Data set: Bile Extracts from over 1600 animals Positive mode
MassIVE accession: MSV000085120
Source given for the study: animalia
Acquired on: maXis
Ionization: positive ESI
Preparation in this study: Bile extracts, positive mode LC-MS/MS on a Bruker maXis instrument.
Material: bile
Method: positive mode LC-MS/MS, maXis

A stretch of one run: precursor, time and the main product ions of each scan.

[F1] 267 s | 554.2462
m/z 148.005: 92.5, m/z 160.123: 16.6, m/z 170.099: 17.7, m/z 219.180: 16.2, m/z 413.286: 16.2, m/z 475.337: 37.4, m/z 484.248: 52.2, m/z 500.194: 30.3, m/z 502.236: 39.4, m/z 502.265: 62.2, m/z 518.141: 19.3, m/z 518.231: 45.4, m/z 519.211: 26.1, m/z 520.238: 35.4, m/z 536.226: 100.0, m/z 537.249: 48.3, m/z 538.245: 31.2, m/z 552.220: 26.8.

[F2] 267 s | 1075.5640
m/z 462.264: 22.6, m/z 480.242: 5.3, m/z 480.272: 6.1, m/z 481.230: 5.1, m/z 516.281: 8.8, m/z 520.268: 11.2, m/z 538.124: 4.9, m/z 538.183: 5.1, m/z 538.280: 44.7, m/z 539.202: 7.3, m/z 539.257: 15.6, m/z 560.171: 14.4, m/z 560.263: 100.0, m/z 561.274: 44.3, m/z 562.271: 10.7, m/z 1054.624: 4.9, m/z 1071.570: 6.5, m/z 1075.555: 30.0.

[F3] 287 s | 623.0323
m/z 287.947: 5.5, m/z 289.944: 5.2, m/z 329.959: 5.8, m/z 331.953: 11.7, m/z 351.955: 8.3, m/z 353.955: 4.7, m/z 393.972: 23.7, m/z 413.979: 14.2, m/z 415.970: 17.5, m/z 455.986: 19.1, m/z 457.979: 8.6, m/z 475.992: 25.9, m/z 477.989: 33.9, m/z 540.004: 100.0, m/z 541.006: 11.6, m/z 556.261: 5.4, m/z 558.017: 33.4, m/z 623.030: 99.4.

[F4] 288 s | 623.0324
m/z 289.943: 7.7, m/z 292.927: 4.7, m/z 331.955: 9.0, m/z 351.960: 9.2, m/z 353.957: 5.2, m/z 393.968: 21.4, m/z 395.966: 5.0, m/z 413.977: 13.7, m/z 415.971: 12.8, m/z 455.988: 20.6, m/z 457.982: 6.8, m/z 475.991: 22.0, m/z 477.988: 36.4, m/z 478.986: 6.9, m/z 540.005: 100.0, m/z 541.006: 10.2, m/z 558.015: 28.1, m/z 623.033: 90.0.

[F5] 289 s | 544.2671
m/z 159.119: 2.4, m/z 171.113: 2.6, m/z 329.960: 2.1, m/z 399.314: 2.3, m/z 480.993: 4.4, m/z 493.969: 2.4, m/z 542.326: 2.1, m/z 544.263: 100.0.

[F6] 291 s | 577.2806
m/z 123.115: 5.3, m/z 142.940: 9.3, m/z 147.976: 6.3, m/z 213.180: 4.0, m/z 250.172: 6.7, m/z 255.205: 7.6, m/z 274.930: 4.8, m/z 465.270: 5.0, m/z 504.283: 4.6, m/z 524.282: 6.6, m/z 525.278: 4.4, m/z 526.289: 7.7, m/z 538.239: 13.2, m/z 544.302: 7.3, m/z 556.254: 5.7, m/z 556.285: 9.4, m/z 557.270: 4.3, m/z 577.280: 100.0.

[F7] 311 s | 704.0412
m/z 164.917: 4.3, m/z 183.996: 3.5, m/z 184.075: 100.0, m/z 185.073: 11.6, m/z 186.089: 5.1, m/z 392.974: 3.4, m/z 437.179: 3.6, m/z 528.905: 3.5, m/z 560.279: 3.9, m/z 575.110: 3.4, m/z 643.999: 26.5, m/z 645.030: 5.2, m/z 671.333: 5.0.

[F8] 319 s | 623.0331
m/z 269.935: 6.8, m/z 287.945: 6.1, m/z 289.941: 10.3, m/z 331.952: 17.1, m/z 351.962: 13.0, m/z 353.954: 6.4, m/z 393.968: 30.4, m/z 395.961: 6.3, m/z 413.976: 18.9, m/z 415.972: 13.6, m/z 455.988: 21.9, m/z 475.994: 27.6, m/z 477.986: 45.6, m/z 478.993: 5.8, m/z 540.005: 100.0, m/z 540.990: 9.9, m/z 558.016: 40.9, m/z 623.031: 96.7.

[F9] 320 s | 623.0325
m/z 125.992: 5.3, m/z 269.934: 5.7, m/z 289.946: 6.3, m/z 290.928: 7.9, m/z 331.953: 12.8, m/z 351.957: 9.9, m/z 393.971: 26.9, m/z 413.977: 16.4, m/z 415.971: 10.8, m/z 455.990: 15.3, m/z 457.978: 7.0, m/z 475.991: 23.6, m/z 477.990: 40.7, m/z 478.990: 6.7, m/z 540.006: 100.0, m/z 541.008: 12.2, m/z 558.018: 36.5, m/z 623.031: 92.3.

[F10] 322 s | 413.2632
m/z 107.090: 9.2, m/z 119.089: 100.0, m/z 120.092: 10.2, m/z 126.021: 5.3, m/z 129.051: 5.8, m/z 135.083: 22.5, m/z 227.181: 5.3, m/z 261.182: 5.4, m/z 411.251: 6.1.

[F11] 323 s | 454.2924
m/z 355.260: 3.9, m/z 413.266: 44.9, m/z 414.266: 11.6, m/z 431.275: 100.0, m/z 432.212: 3.1, m/z 432.279: 23.9, m/z 433.268: 3.2, m/z 454.292: 5.8.

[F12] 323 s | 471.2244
m/z 133.108: 3.6, m/z 135.008: 3.9, m/z 184.080: 5.4, m/z 355.257: 6.0, m/z 356.266: 5.4, m/z 413.264: 34.9, m/z 414.246: 5.9, m/z 420.222: 5.0, m/z 429.249: 3.6, m/z 431.202: 6.2, m/z 431.275: 100.0, m/z 432.288: 14.9, m/z 447.197: 3.9, m/z 447.248: 9.1.

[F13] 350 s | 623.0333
m/z 289.940: 6.4, m/z 291.939: 7.3, m/z 331.956: 11.4, m/z 351.956: 9.3, m/z 353.962: 5.3, m/z 393.968: 29.8, m/z 411.987: 5.9, m/z 413.975: 19.1, m/z 415.973: 12.5, m/z 455.986: 19.0, m/z 457.989: 5.9, m/z 475.993: 25.1, m/z 477.989: 44.2, m/z 478.988: 5.4, m/z 540.005: 100.0, m/z 541.012: 16.6, m/z 558.017: 27.5, m/z 623.034: 82.3.

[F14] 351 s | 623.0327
m/z 287.950: 5.8, m/z 289.945: 6.4, m/z 329.957: 5.9, m/z 331.951: 14.1, m/z 351.959: 9.2, m/z 353.956: 5.9, m/z 393.972: 23.6, m/z 395.963: 4.8, m/z 413.977: 12.2, m/z 415.969: 11.2, m/z 455.991: 19.7, m/z 457.982: 6.0, m/z 475.992: 21.2, m/z 477.987: 42.0, m/z 540.006: 100.0, m/z 541.010: 12.2, m/z 558.016: 31.1, m/z 623.032: 80.4.

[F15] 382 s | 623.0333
m/z 204.972: 5.3, m/z 269.940: 7.5, m/z 287.942: 7.0, m/z 289.941: 11.2, m/z 290.928: 8.2, m/z 309.954: 5.3, m/z 331.952: 12.1, m/z 351.963: 10.7, m/z 393.970: 19.7, m/z 413.978: 15.2, m/z 415.969: 18.6, m/z 455.988: 16.1, m/z 475.991: 19.9, m/z 477.990: 49.0, m/z 540.005: 100.0, m/z 541.008: 13.7, m/z 558.016: 30.8, m/z 623.030: 80.9.

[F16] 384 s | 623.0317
m/z 274.935: 5.6, m/z 287.944: 5.6, m/z 289.942: 8.7, m/z 311.946: 6.3, m/z 331.951: 12.4, m/z 351.952: 6.5, m/z 373.965: 6.4, m/z 393.970: 22.5, m/z 413.974: 12.0, m/z 415.968: 13.1, m/z 455.985: 15.4, m/z 475.991: 22.3, m/z 477.987: 41.4, m/z 478.990: 7.5, m/z 540.005: 100.0, m/z 541.005: 11.4, m/z 558.020: 32.2, m/z 623.030: 78.3.

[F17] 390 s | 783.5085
m/z 175.018: 9.1, m/z 182.027: 5.5, m/z 184.019: 6.4, m/z 184.077: 100.0, m/z 185.066: 13.7, m/z 226.951: 7.5, m/z 351.141: 5.8, m/z 465.249: 6.3, m/z 542.490: 19.5, m/z 666.437: 9.4, m/z 666.477: 24.1, m/z 667.443: 6.0, m/z 679.487: 5.4, m/z 725.469: 5.6, m/z 725.544: 24.5, m/z 726.571: 6.0, m/z 726.598: 7.8, m/z 733.491: 9.1.

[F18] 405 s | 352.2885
m/z 98.986: 3.5, m/z 124.999: 11.3, m/z 184.075: 100.0, m/z 185.070: 6.3, m/z 256.254: 4.1, m/z 264.265: 51.0, m/z 265.272: 12.0, m/z 266.283: 3.3.

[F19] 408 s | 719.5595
m/z 135.006: 8.1, m/z 174.960: 11.4, m/z 184.073: 100.0, m/z 185.080: 10.3, m/z 186.060: 5.9, m/z 186.088: 5.2, m/z 414.825: 5.5, m/z 488.801: 6.1.

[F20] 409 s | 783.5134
m/z 146.982: 11.9, m/z 167.079: 3.3, m/z 184.075: 100.0, m/z 185.060: 4.2, m/z 371.175: 3.2, m/z 542.371: 4.1, m/z 542.484: 29.5, m/z 543.456: 6.1, m/z 543.493: 5.4, m/z 666.440: 15.4, m/z 666.477: 13.5, m/z 667.506: 8.2, m/z 668.501: 6.0, m/z 725.487: 5.1, m/z 725.534: 9.8, m/z 726.523: 4.0, m/z 726.590: 4.2, m/z 727.567: 3.3.

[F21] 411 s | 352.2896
m/z 125.004: 13.0, m/z 184.075: 100.0, m/z 185.080: 8.5, m/z 256.265: 7.2, m/z 264.210: 3.9, m/z 264.268: 34.6, m/z 265.269: 5.5.

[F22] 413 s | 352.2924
m/z 125.000: 17.0, m/z 184.027: 3.3, m/z 184.075: 100.0, m/z 185.081: 6.5, m/z 264.267: 57.9, m/z 265.267: 11.3, m/z 266.280: 4.3.

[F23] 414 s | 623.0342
m/z 269.943: 6.3, m/z 289.943: 10.8, m/z 311.951: 6.0, m/z 331.951: 12.3, m/z 351.960: 11.0, m/z 353.948: 5.8, m/z 393.969: 21.3, m/z 413.974: 14.0, m/z 415.969: 15.0, m/z 455.987: 25.7, m/z 457.985: 7.6, m/z 475.985: 21.3, m/z 477.989: 47.2, m/z 478.983: 7.2, m/z 540.006: 100.0, m/z 541.004: 11.6, m/z 558.017: 34.8, m/z 623.031: 82.1.

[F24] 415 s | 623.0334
m/z 289.945: 10.0, m/z 311.945: 5.1, m/z 329.959: 8.4, m/z 331.958: 12.7, m/z 351.961: 7.4, m/z 353.950: 5.8, m/z 373.960: 5.3, m/z 393.967: 18.4, m/z 413.975: 11.6, m/z 415.970: 16.2, m/z 455.987: 24.0, m/z 457.975: 5.4, m/z 475.992: 21.8, m/z 477.988: 39.5, m/z 540.005: 100.0, m/z 541.012: 11.2, m/z 558.015: 36.3, m/z 623.032: 78.1.

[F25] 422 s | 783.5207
m/z 146.984: 5.5, m/z 184.073: 100.0, m/z 185.075: 5.5, m/z 310.926: 3.4, m/z 542.434: 6.7, m/z 542.485: 13.1, m/z 543.501: 7.4, m/z 544.478: 3.7, m/z 597.482: 3.3, m/z 666.485: 11.4, m/z 667.416: 3.7, m/z 667.495: 5.4, m/z 725.549: 6.5, m/z 726.562: 4.6.

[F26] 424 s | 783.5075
m/z 124.998: 3.0, m/z 146.989: 4.1, m/z 184.074: 100.0, m/z 185.080: 7.0, m/z 186.078: 4.0, m/z 542.484: 10.0, m/z 543.488: 3.5, m/z 666.461: 10.2, m/z 666.490: 15.3, m/z 667.485: 5.3, m/z 725.562: 10.7, m/z 726.553: 4.2.

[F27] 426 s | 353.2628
m/z 96.086: 3.1, m/z 125.003: 11.4, m/z 184.025: 3.5, m/z 184.074: 100.0, m/z 185.078: 7.7, m/z 264.204: 3.6, m/z 264.266: 42.8, m/z 265.270: 8.7.

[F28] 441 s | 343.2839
m/z 96.069: 6.4, m/z 125.006: 7.5, m/z 184.039: 12.5, m/z 184.075: 100.0, m/z 188.042: 4.7, m/z 209.882: 4.5, m/z 264.231: 12.3, m/z 264.270: 40.3, m/z 265.272: 10.1, m/z 327.037: 4.5.

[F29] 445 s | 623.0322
m/z 125.992: 7.6, m/z 269.935: 6.7, m/z 289.943: 7.5, m/z 309.954: 6.0, m/z 329.964: 6.5, m/z 331.955: 12.2, m/z 351.959: 8.2, m/z 393.967: 27.6, m/z 413.984: 10.9, m/z 415.971: 13.1, m/z 455.984: 16.8, m/z 457.987: 8.2, m/z 475.993: 24.0, m/z 477.985: 35.8, m/z 540.008: 100.0, m/z 541.002: 12.1, m/z 558.018: 38.5, m/z 623.031: 82.2.

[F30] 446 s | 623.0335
m/z 309.951: 5.5, m/z 331.953: 14.5, m/z 333.952: 6.3, m/z 351.959: 8.9, m/z 353.950: 6.0, m/z 393.969: 26.1, m/z 413.973: 12.6, m/z 415.967: 12.2, m/z 455.994: 12.8, m/z 457.985: 6.8, m/z 475.994: 18.9, m/z 477.988: 35.1, m/z 478.980: 5.2, m/z 539.926: 8.5, m/z 540.007: 100.0, m/z 541.003: 7.6, m/z 558.020: 26.3, m/z 623.033: 85.9.
